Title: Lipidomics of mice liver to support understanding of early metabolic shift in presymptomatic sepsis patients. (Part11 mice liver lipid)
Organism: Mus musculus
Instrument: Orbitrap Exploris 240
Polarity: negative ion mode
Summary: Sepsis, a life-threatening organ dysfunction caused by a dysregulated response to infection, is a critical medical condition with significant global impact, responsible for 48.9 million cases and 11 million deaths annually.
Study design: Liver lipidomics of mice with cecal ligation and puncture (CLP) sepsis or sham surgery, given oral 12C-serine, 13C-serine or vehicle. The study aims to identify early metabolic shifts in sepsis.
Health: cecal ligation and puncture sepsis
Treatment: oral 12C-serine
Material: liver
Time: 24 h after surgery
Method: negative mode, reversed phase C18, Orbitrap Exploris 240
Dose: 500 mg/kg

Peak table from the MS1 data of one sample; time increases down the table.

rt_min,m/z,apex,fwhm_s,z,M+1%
10.06,890.550,2.0e5,14,1,40
10.06,608.526,1.4e5,8,1,43
10.06,1112.497,1.1e5,14,-,-
10.06,743.139,8.0e4,8,1,66
10.06,904.527,7.6e4,13,1,85
10.06,1128.540,7.2e4,11,-,-
10.06,724.528,6.6e4,9,-,-
10.07,951.529,1.5e5,14,-,-
10.07,1046.517,8.9e4,14,1,41
10.07,1092.511,8.1e4,14,-,-
10.07,203.978,7.6e4,26,-,-
10.08,968.572,1.5e5,15,-,-
10.08,980.519,8.7e4,10,1,58
10.08,771.576,6.5e4,7,-,-
10.08,1051.535,6.3e4,15,-,-
10.10,1089.506,9.3e4,16,-,-
10.10,300.013,8.0e4,24,-,-
10.10,1022.520,7.5e4,12,-,-
10.10,212.946,6.8e4,26,-,-
10.11,992.567,1.8e5,13,1,79
10.11,976.523,1.2e5,13,1,89
10.11,1013.561,1.2e5,13,1,50
10.11,946.574,1.0e5,13,-,-
10.11,843.568,8.0e4,10,-,-
10.11,1102.542,6.3e4,15,-,-
10.11,207.651,6.0e4,12,-,-
10.12,893.155,3.6e5,10,1,87
10.12,914.552,3.6e5,13,-,-
10.12,883.556,3.5e5,12,1,28
10.12,1090.507,2.8e5,14,1,55
10.12,1034.554,2.4e5,14,1,88
10.12,1158.494,2.1e5,16,1,56
10.12,982.540,2.0e5,14,1,72
10.12,956.536,1.7e5,14,-,-
10.12,1044.509,1.6e5,13,1,83
10.12,978.524,1.4e5,12,1,66
10.12,966.505,1.3e5,13,-,-
10.12,1034.489,1.3e5,16,1,53
10.12,803.104,1.2e5,10,1,72
10.12,1113.506,1.2e5,10,1,55
10.12,972.520,1.2e5,14,-,-
10.12,1060.555,1.1e5,13,1,57
10.12,1050.525,9.6e4,14,-,-
10.12,1017.523,9.4e4,14,-,-
10.12,239.903,7.5e4,16,-,-
10.12,1074.528,7.4e4,14,-,-
10.12,975.523,7.1e4,12,-,-
10.12,1227.486,7.1e4,16,-,-
10.12,535.288,7.0e4,26,-,-
10.12,1142.516,7.0e4,14,-,-
10.13,950.525,3.0e5,14,-,-
10.13,964.570,1.6e5,11,1,60
10.13,1086.497,1.4e5,15,-,-
10.13,916.565,1.2e5,14,-,-
10.13,1165.515,8.9e4,18,-,-
10.13,1048.511,6.1e4,12,-,-
10.13,878.521,6.0e4,15,-,-
10.14,944.570,3.0e5,13,-,-
10.14,875.145,2.9e5,9,1,80
10.14,718.529,2.2e5,14,-,-
10.14,491.359,1.8e5,14,1,33
10.14,1012.559,1.4e5,14,-,-
10.14,1122.526,7.6e4,14,1,53
10.15,1030.541,1.8e5,14,1,27
10.15,1226.481,1.5e5,15,-,-
10.15,1102.476,8.1e4,16,1,56
10.15,1080.478,7.2e4,13,-,-
10.15,318.023,6.6e4,26,-,-
10.15,1080.546,6.2e4,15,1,86
10.16,952.520,1.2e5,14,1,49
10.16,973.522,8.5e4,15,-,-
10.16,967.511,8.5e4,12,-,-
10.16,258.952,6.9e4,23,-,-
10.17,784.511,2.1e5,11,-,-
10.17,1164.513,1.2e5,18,-,-
10.17,846.480,9.6e4,16,1,58
10.17,1220.464,7.1e4,15,-,-
10.17,1087.500,6.8e4,18,-,-
10.17,770.569,6.6e4,12,-,-
10.18,1007.163,6.0e4,9,-,-
10.19,225.897,1.1e5,11,-,-
10.19,352.853,7.4e4,4,-,-
10.19,300.003,6.6e4,19,-,-
10.20,1025.161,2.9e5,12,-,-
10.20,785.515,8.0e4,10,-,-
10.20,986.565,7.3e4,9,1,58
10.22,1026.162,3.2e5,12,1,91
10.22,751.458,2.6e5,12,1,38
10.22,228.960,2.4e5,135,-,-
10.22,679.496,1.5e5,9,1,46
10.22,924.594,1.2e5,14,1,55
10.22,313.054,1.0e5,38,-,-
10.23,747.484,1.3e5,12,1,56
10.23,760.354,1.2e5,10,1,46
10.23,271.921,1.1e5,14,-,-
10.23,795.466,6.0e4,11,1,57
10.24,239.949,1.5e5,7,-,-
10.24,261.892,1.3e5,11,-,-
10.24,229.921,1.2e5,15,-,-
10.24,263.889,7.9e4,12,-,-
10.24,209.834,7.0e4,12,-,-
10.24,212.911,6.9e4,16,-,-
10.25,321.904,7.7e4,9,-,-
10.27,750.325,1.7e5,11,1,48
10.27,434.872,1.1e5,12,-,-
10.28,221.842,3.2e5,12,-,-
10.28,752.322,2.0e5,10,1,40
10.28,205.840,1.8e5,13,-,-
10.28,207.837,1.7e5,13,-,-
10.28,378.918,1.3e5,12,-,-
10.28,274.960,8.2e4,15,-,-
10.29,440.888,2.0e5,12,-,-
10.29,508.876,1.2e5,11,-,-
10.29,255.822,1.2e5,11,-,-
10.29,638.833,6.7e4,10,-,-
10.29,576.863,6.0e4,10,-,-
10.30,310.931,1.9e5,12,-,-
10.30,294.885,9.1e4,14,-,-
10.31,502.859,1.2e5,12,-,-
10.31,257.819,1.2e5,10,-,-
10.31,570.846,9.7e4,11,-,-
10.31,232.915,6.2e4,12,-,-
10.33,736.528,6.3e4,9,-,-
10.34,917.185,1.1e5,8,1,78
10.35,502.138,1.5e5,16,1,30
10.35,494.105,9.7e4,12,-,-
10.36,217.866,1.4e5,14,-,-
10.36,1168.448,6.3e4,6,-,-
10.37,1162.430,1.7e5,7,-,-
10.38,971.443,1.2e5,14,1,34
10.38,1230.416,6.4e4,7,-,-
10.39,907.208,1.2e5,6,1,87
10.39,1085.128,1.1e5,7,1,72
10.39,965.195,9.4e4,9,-,-
10.39,1084.415,7.5e4,7,-,-
10.39,467.190,7.1e4,7,-,-
10.39,1110.416,6.5e4,5,1,84
10.39,1032.409,6.3e4,8,-,-
10.40,954.457,2.5e5,17,-,-
10.40,971.508,2.1e5,16,-,-
10.40,817.157,1.8e5,10,-,-
10.40,949.511,1.5e5,12,-,-
10.40,1101.462,1.2e5,17,-,-
10.40,967.192,1.0e5,9,1,76
10.40,1078.463,9.5e4,15,1,70
10.40,1156.413,9.0e4,7,1,56
10.40,921.466,8.1e4,12,-,-
10.40,1164.122,8.0e4,4,-,-
10.40,892.606,7.3e4,10,-,-
10.40,461.116,7.1e4,9,-,-
10.41,491.359,2.9e5,12,-,-
10.41,1094.441,2.8e5,18,1,65
10.41,826.495,2.7e5,16,-,-
10.41,912.471,2.5e5,11,-,-
10.41,918.487,2.4e5,15,1,69
10.41,887.488,2.1e5,15,-,-
10.41,840.470,9.8e4,12,-,-
10.41,1064.489,8.0e4,17,-,-
10.41,1174.149,6.8e4,10,-,-
10.41,206.979,6.8e4,8,-,-
10.42,819.156,1.5e5,6,1,63
10.42,970.438,1.4e5,16,-,-
10.42,908.466,1.2e5,17,-,-
10.42,1224.397,7.9e4,7,-,-
10.42,291.200,6.1e4,9,-,-
10.43,770.550,3.0e5,10,-,-
10.43,978.496,2.5e5,8,-,-
10.43,901.524,2.3e5,10,-,-
10.43,953.471,1.7e5,10,-,-
10.43,981.467,1.7e5,16,-,-
10.43,818.158,1.5e5,9,-,-
10.43,1087.127,1.2e5,9,1,56
10.43,1033.247,9.8e4,9,-,-
10.43,968.502,9.3e4,10,-,-
10.43,344.135,9.0e4,12,-,-
10.43,1012.480,8.8e4,14,-,-
10.43,966.195,7.7e4,7,-,-
10.43,983.462,7.3e4,14,-,-
10.45,829.535,2.3e5,12,-,-
10.45,942.565,1.5e5,7,-,-
10.45,920.464,1.3e5,10,-,-
10.45,1165.122,1.1e5,11,-,-
10.45,922.461,1.0e5,12,-,-
10.45,997.503,1.0e5,13,-,-
10.45,909.208,9.3e4,9,1,60
10.45,926.500,6.6e4,8,-,-
10.45,449.312,6.2e4,15,-,-
10.46,421.226,2.2e5,14,-,-
10.46,882.521,1.5e5,11,-,-
10.46,203.074,1.5e5,11,-,-
10.46,1038.489,6.8e4,18,-,-
10.46,1050.252,6.6e4,7,-,-
10.47,224.027,3.0e5,9,-,-
10.47,1051.248,2.8e5,10,1,88
10.47,241.056,2.7e5,7,-,-
10.47,225.025,2.2e5,9,-,-
10.47,231.932,1.8e5,16,-,-
10.47,343.994,1.7e5,18,-,-
10.47,982.462,1.3e5,15,-,-
10.47,1152.133,1.0e5,7,1,105
